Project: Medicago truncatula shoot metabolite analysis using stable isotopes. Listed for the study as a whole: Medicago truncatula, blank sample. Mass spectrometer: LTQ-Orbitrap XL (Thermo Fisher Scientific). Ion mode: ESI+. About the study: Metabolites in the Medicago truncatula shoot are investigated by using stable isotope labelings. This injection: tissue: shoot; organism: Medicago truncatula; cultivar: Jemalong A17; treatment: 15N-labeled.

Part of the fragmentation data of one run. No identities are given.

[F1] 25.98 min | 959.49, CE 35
top, above 50% of base peak: 942.32, 786.64, 634.51, 599.47 | high, 20-50%: 916.37, 798.36, 730.35, 699.53, 647.60, 509.36

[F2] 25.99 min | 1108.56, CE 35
top, above 50% of base peak: 1064.03, 950.24, 900.46, 799.31, 688.68, 566.86 | high, 20-50%: 1078.74, 864.03, 577.78, 481.90

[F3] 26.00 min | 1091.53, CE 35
top, above 50% of base peak: 665.14, 473.24 | high, 20-50%: 958.98, 945.05, 827.15, 796.86, 647.37, 501.33, 455.15 | mid, 5-20%: 519.34

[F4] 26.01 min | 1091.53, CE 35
top, above 50% of base peak: 1074.49, 1006.32 | high, 20-50%: 1064.71, 998.31, 750.81 | mid, 5-20%: 914.91, 862.65, 821.56, 412.37

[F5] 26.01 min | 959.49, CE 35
top, above 50% of base peak: 941.01, 913.96, 830.29, 812.96, 727.64 | high, 20-50%: 922.31, 753.19, 707.50, 648.87, 571.17

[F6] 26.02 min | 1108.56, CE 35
top, above 50% of base peak: 1080.05, 1076.48, 1064.61, 899.72, 865.28, 847.53 | high, 20-50%: 931.42, 761.59, 591.66, 367.59

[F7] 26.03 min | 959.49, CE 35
top, above 50% of base peak: 930.17, 905.85, 872.26, 797.65, 770.45, 702.92, 511.21 | high, 20-50%: 782.59, 564.44, 353.25

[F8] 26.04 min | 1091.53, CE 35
top, above 50% of base peak: 665.00 | high, 20-50%: 958.59, 812.85, 647.17, 519.01, 501.20, 473.44, 455.29 | mid, 5-20%: 827.14, 650.98

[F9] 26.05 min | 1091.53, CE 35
top, above 50% of base peak: 1073.91, 1048.64, 1003.96, 1003.12 | high, 20-50%: 1063.52, 1032.89, 998.35, 902.82, 733.67, 322.97

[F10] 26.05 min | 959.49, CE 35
top, above 50% of base peak: 944.29, 941.45, 754.39 | high, 20-50%: 940.38, 886.69, 873.40, 833.35, 825.73, 822.47, 685.32

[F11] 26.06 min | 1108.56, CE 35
top, above 50% of base peak: 1064.26, 1044.47, 1011.42, 872.37, 859.33, 816.53, 801.81, 607.56, 566.21 | high, 20-50%: 598.20

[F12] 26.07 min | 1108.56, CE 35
top, above 50% of base peak: 1091.44, 1065.40, 1018.28, 937.39, 868.65, 842.29, 739.62, 732.38, 666.36 | high, 20-50%: 1077.34

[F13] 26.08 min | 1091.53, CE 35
top, above 50% of base peak: 826.95, 665.13, 473.28 | high, 20-50%: 958.86, 812.62, 796.82, 647.51, 618.83, 519.03, 501.16

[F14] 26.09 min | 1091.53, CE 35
top, above 50% of base peak: 916.32, 844.52 | high, 20-50%: 1074.83, 1073.82, 1060.46, 1029.68, 1012.63, 843.44, 724.34, 595.26

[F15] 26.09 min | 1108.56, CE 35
top, above 50% of base peak: 1020.24, 724.76, 435.21 | high, 20-50%: 1090.99, 1087.39, 1076.24, 932.43, 898.64, 832.17, 797.81

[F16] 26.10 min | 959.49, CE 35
top, above 50% of base peak: 941.11, 878.39, 829.28, 765.23 | high, 20-50%: 916.36, 915.48, 731.56, 665.10, 565.05 | mid, 5-20%: 628.18

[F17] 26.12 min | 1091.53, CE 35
top, above 50% of base peak: 827.07, 665.10, 519.04, 473.16 | high, 20-50%: 958.99, 796.68, 647.25, 618.89, 501.33, 455.14

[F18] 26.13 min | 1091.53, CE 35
top, above 50% of base peak: 1074.61, 1010.56, 954.80, 930.26, 879.07, 821.57, 795.39 | high, 20-50%: 1057.31, 766.80, 723.27

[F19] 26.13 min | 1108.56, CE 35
top, above 50% of base peak: 1079.73, 1063.84 | high, 20-50%: 1090.47, 1076.32, 946.45, 910.65, 900.51, 880.19, 719.45, 676.35

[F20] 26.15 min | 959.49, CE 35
top, above 50% of base peak: 941.47, 940.82, 927.30, 915.63, 753.53, 631.60 | high, 20-50%: 799.38, 778.18, 724.43, 337.28

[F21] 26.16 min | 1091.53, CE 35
top, above 50% of base peak: 958.96, 664.98, 518.98, 473.18 | high, 20-50%: 1045.53, 827.02, 796.89, 647.43, 619.12, 501.33

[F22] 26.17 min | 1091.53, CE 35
top, above 50% of base peak: 1074.32, 1048.28, 952.06, 694.33, 588.99 | high, 20-50%: 1060.32, 1056.00, 1006.50, 884.15, 771.38

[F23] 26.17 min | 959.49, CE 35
top, above 50% of base peak: 915.40, 873.49, 662.33 | high, 20-50%: 942.10, 927.09, 914.33, 878.60, 869.52, 811.76, 551.46

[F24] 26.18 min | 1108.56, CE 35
top, above 50% of base peak: 997.88, 945.86 | high, 20-50%: 1042.68, 976.22, 950.01, 907.84, 885.79, 741.56, 713.17, 681.65

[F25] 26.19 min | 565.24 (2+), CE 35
top, above 50% of base peak: 499.30 | high, 20-50%: 967.39, 534.33 | mid, 5-20%: 719.33, 556.36, 547.17, 484.32, 475.25, 453.26, 449.24

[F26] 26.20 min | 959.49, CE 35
top, above 50% of base peak: 664.99 | high, 20-50%: 647.25, 619.12, 519.09, 501.20, 473.29, 455.21 | mid, 5-20%: 827.10, 812.61, 797.07

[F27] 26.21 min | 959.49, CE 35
top, above 50% of base peak: 942.09, 928.46, 916.74, 880.24, 797.33, 664.98, 569.00 | high, 20-50%: 939.22, 923.89, 474.44

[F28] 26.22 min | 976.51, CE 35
top, above 50% of base peak: 931.95 | high, 20-50%: 958.16, 917.74, 915.65, 913.76, 641.67, 634.14, 609.38, 543.33, 462.35

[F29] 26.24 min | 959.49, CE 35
top, above 50% of base peak: 665.20, 519.00, 473.18 | high, 20-50%: 826.94, 647.34, 618.92, 501.41, 455.45 | mid, 5-20%: 813.00, 500.80

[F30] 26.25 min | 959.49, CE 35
top, above 50% of base peak: 928.66, 869.76, 827.57, 813.19, 797.96, 768.35, 663.54, 630.22, 603.24, 297.07

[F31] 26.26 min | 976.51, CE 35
top, above 50% of base peak: 958.47, 932.53, 930.64, 912.52 | high, 20-50%: 929.26, 796.88, 709.56, 665.11, 647.49, 539.26

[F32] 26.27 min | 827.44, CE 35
top, above 50% of base peak: 783.25, 601.63, 519.00, 501.08 | high, 20-50%: 789.20, 665.19, 579.55, 459.39, 451.58, 313.44

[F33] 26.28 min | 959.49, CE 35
top, above 50% of base peak: 664.99, 473.30 | high, 20-50%: 826.85, 647.48, 619.18, 519.08, 501.34, 455.12 | mid, 5-20%: 812.90, 796.94

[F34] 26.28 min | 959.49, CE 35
top, above 50% of base peak: 942.03, 931.24, 916.49, 897.48, 798.09, 768.63, 751.45, 733.62, 649.39, 473.54

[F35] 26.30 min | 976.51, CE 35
top, above 50% of base peak: 958.52, 931.57, 904.39, 795.85, 631.45 | high, 20-50%: 948.63, 932.42, 813.07, 604.64, 305.24

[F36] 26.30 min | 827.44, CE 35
top, above 50% of base peak: 809.40, 501.19, 473.19 | high, 20-50%: 795.24, 783.51, 664.78, 629.04, 519.05, 409.45, 308.99

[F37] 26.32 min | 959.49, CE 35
top, above 50% of base peak: 665.14, 473.35 | high, 20-50%: 826.90, 647.30, 618.93, 519.01, 501.32 | mid, 5-20%: 796.98, 664.43, 455.32

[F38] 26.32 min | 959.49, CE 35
top, above 50% of base peak: 916.49, 826.90, 769.91, 605.23, 474.24 | high, 20-50%: 942.59, 941.96, 877.96, 621.41, 593.13

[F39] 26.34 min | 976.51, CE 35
top, above 50% of base peak: 958.46, 948.39, 892.67, 890.92, 823.07, 814.45, 782.90, 719.57, 566.33, 520.25

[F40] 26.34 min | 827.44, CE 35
top, above 50% of base peak: 809.32, 795.36, 783.27 | high, 20-50%: 791.31, 730.99, 693.79, 665.16, 650.47, 571.38, 519.21

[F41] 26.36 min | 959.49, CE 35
top, above 50% of base peak: 664.98, 473.31 | high, 20-50%: 826.86, 647.31, 618.98, 519.20, 501.32, 455.31 | mid, 5-20%: 813.04, 796.60

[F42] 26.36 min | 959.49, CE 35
top, above 50% of base peak: 942.27, 916.35 | high, 20-50%: 923.97, 794.43, 750.85, 730.05, 703.47, 640.38, 493.57, 432.22

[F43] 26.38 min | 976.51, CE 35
top, above 50% of base peak: 959.83, 958.12, 800.18 | high, 20-50%: 948.67, 932.62, 896.79, 889.29, 771.56, 653.84, 506.32

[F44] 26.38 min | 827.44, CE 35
top, above 50% of base peak: 809.41 | high, 20-50%: 795.21, 783.38, 665.33, 519.01, 471.20 | mid, 5-20%: 766.34, 763.04, 691.08, 501.32

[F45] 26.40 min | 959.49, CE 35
top, above 50% of base peak: 941.61, 915.33 | high, 20-50%: 521.59 | mid, 5-20%: 916.40, 893.22, 828.38, 783.41, 660.16, 649.19, 619.48

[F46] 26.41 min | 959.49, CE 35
top, above 50% of base peak: 944.94, 941.90, 916.42, 791.57 | high, 20-50%: 942.73, 920.83, 897.77, 896.97, 841.53, 649.39

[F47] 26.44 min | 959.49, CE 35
top, above 50% of base peak: 915.44 | high, 20-50%: 941.52, 737.89, 483.36 | mid, 5-20%: 927.36, 911.16, 853.42, 811.40, 559.27, 461.42

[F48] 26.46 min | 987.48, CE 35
top, above 50% of base peak: 969.26, 955.19, 943.54, 899.49, 581.70 | high, 20-50%: 635.31, 562.11, 555.48, 494.29, 343.39

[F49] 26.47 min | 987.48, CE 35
top, above 50% of base peak: 968.90, 951.07, 825.01, 806.97, 789.23, 501.25, 455.27 | high, 20-50%: 761.02, 519.14, 307.11

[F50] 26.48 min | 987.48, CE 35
top, above 50% of base peak: 970.23, 956.40, 944.60, 930.49, 927.25, 834.38, 807.25, 648.04, 603.26 | high, 20-50%: 969.57

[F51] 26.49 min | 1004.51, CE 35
top, above 50% of base peak: 960.54, 726.42 | high, 20-50%: 986.26, 982.38, 943.52, 873.47, 811.53, 751.54, 725.48, 473.29

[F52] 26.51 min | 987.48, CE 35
top, above 50% of base peak: 968.91, 824.95, 807.14, 789.27, 519.14 | high, 20-50%: 951.05, 771.11, 761.07, 501.32, 473.25

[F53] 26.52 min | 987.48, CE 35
top, above 50% of base peak: 970.08, 943.57 | high, 20-50%: 977.76, 956.38, 944.66, 678.24, 646.09 | mid, 5-20%: 811.72, 696.36, 658.80

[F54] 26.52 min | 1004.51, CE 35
top, above 50% of base peak: 988.01, 986.37, 960.40, 795.58, 743.97 | high, 20-50%: 916.46, 797.35, 734.68, 561.42, 528.47

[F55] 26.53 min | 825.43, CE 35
top, above 50% of base peak: 807.33, 793.18, 789.22, 781.41, 761.24, 519.09 | high, 20-50%: 806.53, 779.08, 737.09, 685.87

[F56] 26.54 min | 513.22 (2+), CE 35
top, above 50% of base peak: 482.25 | high, 20-50%: 504.24 | mid, 5-20%: 525.14, 495.26, 490.25, 481.25, 432.25, 423.27, 410.31, 401.26

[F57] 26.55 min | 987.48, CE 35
top, above 50% of base peak: 824.97, 807.33 | high, 20-50%: 968.57, 951.17, 806.72, 789.06, 771.09, 519.17, 501.12, 455.37

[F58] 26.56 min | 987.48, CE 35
top, above 50% of base peak: 944.47 | high, 20-50%: 970.05, 943.80, 908.31, 902.05, 880.95, 813.25, 794.01 | mid, 5-20%: 676.23, 638.33

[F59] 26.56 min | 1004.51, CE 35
top, above 50% of base peak: 960.38 | high, 20-50%: 986.31, 985.61, 972.46, 959.37, 726.60, 656.53, 649.08 | mid, 5-20%: 725.43, 670.54

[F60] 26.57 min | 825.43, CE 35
top, above 50% of base peak: 781.44 | high, 20-50%: 807.32, 793.35 | mid, 5-20%: 790.77, 789.17, 779.09, 743.60, 719.37, 663.46, 649.78

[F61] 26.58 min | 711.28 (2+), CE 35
top, above 50% of base peak: 879.29 | high, 20-50%: 1289.23, 1011.37, 833.26, 542.16, 460.20 | mid, 5-20%: 693.31, 661.28, 645.29, 632.33

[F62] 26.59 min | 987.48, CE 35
top, above 50% of base peak: 969.30, 824.74, 807.11, 789.08 | high, 20-50%: 968.49, 967.74, 951.10, 519.10, 501.35, 455.40

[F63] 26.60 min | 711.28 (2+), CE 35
top, above 50% of base peak: 879.37 | high, 20-50%: 1289.27, 1011.27, 833.30, 693.04, 679.13, 661.31, 645.18, 542.36, 460.23

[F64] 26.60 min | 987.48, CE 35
top, above 50% of base peak: 970.50, 944.40 | high, 20-50%: 971.62, 956.13, 926.97, 786.20, 779.03, 740.04, 739.07, 429.29

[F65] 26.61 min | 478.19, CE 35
top, above 50% of base peak: 460.89, 442.86, 339.09 | high, 20-50%: 357.08, 235.12 | mid, 5-20%: 442.22, 253.13

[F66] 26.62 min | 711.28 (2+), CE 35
top, above 50% of base peak: 879.29 | high, 20-50%: 1011.26, 880.40, 833.42, 693.21, 679.26, 665.36, 645.19, 542.32, 460.22

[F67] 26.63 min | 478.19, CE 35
top, above 50% of base peak: 460.87, 442.83, 339.03 | high, 20-50%: 356.97, 235.04 | mid, 5-20%: 461.91, 444.03, 442.12, 340.17, 253.05

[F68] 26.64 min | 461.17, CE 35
top, above 50% of base peak: 442.91 | high, 20-50%: 417.22, 339.20 | mid, 5-20%: 441.99, 357.00, 338.56, 299.16, 235.10

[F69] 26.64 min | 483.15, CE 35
top, above 50% of base peak: 439.27, 335.27 | high, 20-50%: 395.28, 379.25 | mid, 5-20%: 465.18, 397.21, 291.31

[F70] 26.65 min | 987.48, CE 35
top, above 50% of base peak: 969.44, 943.64 | high, 20-50%: 965.45, 955.27, 826.38, 825.05 | mid, 5-20%: 973.46, 968.71, 737.32, 527.33

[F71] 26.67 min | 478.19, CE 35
top, above 50% of base peak: 460.88, 442.77, 357.04, 339.10 | high, 20-50%: 235.10 | mid, 5-20%: 461.91, 441.69, 340.14, 338.48, 253.05

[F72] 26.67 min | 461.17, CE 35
top, above 50% of base peak: 442.91, 417.35, 339.03 | high, 20-50%: 442.11, 357.03, 299.12 | mid, 5-20%: 375.31, 235.02 | low, below 5%: 416.42

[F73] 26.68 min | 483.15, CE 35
top, above 50% of base peak: 439.29, 335.19 | high, 20-50%: 395.26, 379.30 | mid, 5-20%: 465.30, 397.25, 291.27 | low, below 5%: 353.40

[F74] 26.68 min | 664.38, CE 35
top, above 50% of base peak: 646.29 | mid, 5-20%: 645.25, 632.31, 614.35, 541.30 | low, below 5%: 540.40

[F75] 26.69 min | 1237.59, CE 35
top, above 50% of base peak: 1193.58 | high, 20-50%: 1151.50 | mid, 5-20%: 1221.59, 1218.37, 1149.56, 1108.14, 1026.53, 955.42, 927.64, 599.23

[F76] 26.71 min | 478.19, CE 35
top, above 50% of base peak: 460.86, 442.71, 339.02 | high, 20-50%: 357.05, 235.10 | mid, 5-20%: 462.01, 443.85, 441.79, 340.16, 253.13

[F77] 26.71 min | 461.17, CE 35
top, above 50% of base peak: 442.84, 417.21, 299.24 | high, 20-50%: 339.12 | mid, 5-20%: 441.97, 425.01, 375.43, 357.18, 235.04 | low, below 5%: 444.78

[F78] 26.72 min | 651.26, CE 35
top, above 50% of base peak: 633.30, 619.20 | high, 20-50%: 632.33, 618.15 | mid, 5-20%: 527.28, 305.30

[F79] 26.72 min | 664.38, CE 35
top, above 50% of base peak: 646.23 | high, 20-50%: 632.22 | mid, 5-20%: 631.62, 614.28, 541.30, 540.41 | low, below 5%: 507.39

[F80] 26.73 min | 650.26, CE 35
top, above 50% of base peak: 632.38, 618.23 | high, 20-50%: 631.57, 617.33 | low, below 5%: 526.22

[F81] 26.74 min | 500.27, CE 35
top, above 50% of base peak: 248.94 | high, 20-50%: 482.71, 231.00 | mid, 5-20%: 320.99, 303.18

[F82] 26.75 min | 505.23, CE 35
top, above 50% of base peak: 287.11 | mid, 5-20%: 417.26, 401.26

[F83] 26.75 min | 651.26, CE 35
top, above 50% of base peak: 633.35, 619.21 | high, 20-50%: 632.52, 618.23 | mid, 5-20%: 527.25, 305.22

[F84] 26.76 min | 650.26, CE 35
top, above 50% of base peak: 632.37, 618.28 | high, 20-50%: 631.50, 617.40 | mid, 5-20%: 526.21 | low, below 5%: 304.23

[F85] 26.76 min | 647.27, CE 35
top, above 50% of base peak: 629.28 | high, 20-50%: 615.23 | mid, 5-20%: 303.21

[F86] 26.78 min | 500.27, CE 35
top, above 50% of base peak: 248.88 | high, 20-50%: 482.80, 231.12 | mid, 5-20%: 321.04, 303.12 | low, below 5%: 482.08

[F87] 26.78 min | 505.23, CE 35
top, above 50% of base peak: 287.09 | mid, 5-20%: 417.18, 401.21

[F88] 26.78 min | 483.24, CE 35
top, above 50% of base peak: 439.30, 335.21, 303.04 | high, 20-50%: 465.27, 379.21, 320.90, 248.94, 231.07 | mid, 5-20%: 397.22, 395.38

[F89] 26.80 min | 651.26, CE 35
top, above 50% of base peak: 633.32, 619.26 | mid, 5-20%: 632.26, 618.24, 527.19, 305.20 | low, below 5%: 575.36

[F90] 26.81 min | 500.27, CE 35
top, above 50% of base peak: 248.94 | high, 20-50%: 482.86, 230.90 | mid, 5-20%: 482.10, 320.99, 303.01 | low, below 5%: 392.65

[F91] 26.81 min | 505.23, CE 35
top, above 50% of base peak: 287.15 | mid, 5-20%: 417.33, 401.27

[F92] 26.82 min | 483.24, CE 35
top, above 50% of base peak: 439.16, 303.07, 248.97, 231.04 | high, 20-50%: 465.22, 379.31, 335.27, 321.16 | mid, 5-20%: 392.89, 337.07

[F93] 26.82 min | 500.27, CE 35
top, above 50% of base peak: 482.79, 249.02 | mid, 5-20%: 481.64, 464.85, 457.30, 320.88, 303.12, 230.95 | low, below 5%: 397.29, 266.60

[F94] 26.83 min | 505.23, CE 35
top, above 50% of base peak: 287.15 | mid, 5-20%: 417.25, 401.21, 288.11

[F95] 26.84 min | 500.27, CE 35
top, above 50% of base peak: 248.96 | high, 20-50%: 482.85, 230.99 | mid, 5-20%: 482.08, 320.94, 303.18

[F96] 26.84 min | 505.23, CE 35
top, above 50% of base peak: 287.15 | mid, 5-20%: 417.27, 401.20

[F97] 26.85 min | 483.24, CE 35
top, above 50% of base peak: 303.11, 248.96, 231.01 | high, 20-50%: 465.19, 439.33, 320.93 | mid, 5-20%: 437.28, 379.33, 335.14, 235.16

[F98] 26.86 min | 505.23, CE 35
top, above 50% of base peak: 288.05, 287.09 | mid, 5-20%: 418.30, 417.28, 402.23, 401.26

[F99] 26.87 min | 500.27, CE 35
top, above 50% of base peak: 248.93 | high, 20-50%: 483.01, 230.93 | mid, 5-20%: 482.36, 320.86, 303.03

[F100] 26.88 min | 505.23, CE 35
top, above 50% of base peak: 287.09 | mid, 5-20%: 417.26, 401.23

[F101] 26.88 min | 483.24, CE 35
top, above 50% of base peak: 465.18, 439.27, 303.02, 248.93, 231.04 | high, 20-50%: 437.33, 337.08, 335.17, 321.04, 235.15

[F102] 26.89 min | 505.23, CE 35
top, above 50% of base peak: 287.19 | mid, 5-20%: 417.30, 401.27, 288.12

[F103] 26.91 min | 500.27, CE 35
top, above 50% of base peak: 248.95 | high, 20-50%: 482.82, 231.01 | mid, 5-20%: 482.13, 392.82, 320.98, 303.10 | low, below 5%: 464.80

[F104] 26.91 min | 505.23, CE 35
top, above 50% of base peak: 287.09 | mid, 5-20%: 417.26, 401.24

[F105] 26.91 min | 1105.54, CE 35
top, above 50% of base peak: 1087.35, 1077.55, 1061.80, 1059.57, 948.96 | high, 20-50%: 1019.59, 911.30, 897.66, 835.33, 691.64

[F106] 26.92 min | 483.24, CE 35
top, above 50% of base peak: 465.17, 439.35, 303.15 | high, 20-50%: 473.92, 437.28, 379.27, 335.26, 249.00, 235.19, 231.11

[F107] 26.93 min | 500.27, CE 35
top, above 50% of base peak: 483.40, 457.38, 455.34, 248.98 | high, 20-50%: 469.16, 437.40, 397.39, 250.05, 231.09, 217.18

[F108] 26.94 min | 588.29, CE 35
top, above 50% of base peak: 394.92, 377.00, 359.05 | high, 20-50%: 569.18, 315.11, 249.06 | mid, 5-20%: 500.10, 350.92, 276.05, 231.01

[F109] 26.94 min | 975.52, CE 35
top, above 50% of base peak: 829.43, 828.81, 649.27, 455.28 | high, 20-50%: 957.25, 931.68, 823.24, 799.21, 613.33, 437.58

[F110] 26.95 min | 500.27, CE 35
top, above 50% of base peak: 249.14 | high, 20-50%: 482.91, 482.30, 248.43, 231.00 | mid, 5-20%: 481.40, 467.94, 320.90, 303.10, 266.68

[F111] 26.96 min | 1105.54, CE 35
top, above 50% of base peak: 1087.44, 1077.84, 1061.96, 1033.46, 1029.56, 917.48, 906.02, 805.68, 751.53, 565.24

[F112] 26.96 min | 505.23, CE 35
top, above 50% of base peak: 287.14 | mid, 5-20%: 417.21, 401.29

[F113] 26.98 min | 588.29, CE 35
top, above 50% of base peak: 395.02, 376.98, 359.02 | high, 20-50%: 569.18, 543.25, 500.13, 315.14, 248.94 | mid, 5-20%: 570.47, 351.03

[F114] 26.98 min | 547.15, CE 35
top, above 50% of base peak: 301.17, 299.20 | mid, 5-20%: 529.21, 273.23, 257.22 | low, below 5%: 379.30, 177.05

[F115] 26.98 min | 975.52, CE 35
top, above 50% of base peak: 829.17, 828.45, 631.10, 619.13, 473.36, 437.07 | high, 20-50%: 957.26, 955.17, 931.44, 632.18

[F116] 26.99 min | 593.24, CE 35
top, above 50% of base peak: 535.31 | high, 20-50%: 505.35, 444.10, 315.14 | mid, 5-20%: 491.31, 461.24, 358.15, 317.15, 299.11, 271.14

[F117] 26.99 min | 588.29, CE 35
top, above 50% of base peak: 571.20, 545.30, 396.02, 394.97, 378.04, 377.04, 360.06, 359.04 | high, 20-50%: 315.07, 276.07

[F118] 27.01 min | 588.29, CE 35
top, above 50% of base peak: 569.19, 394.95, 376.97, 358.96 | high, 20-50%: 570.28, 543.22, 350.92, 315.23, 249.03, 231.11
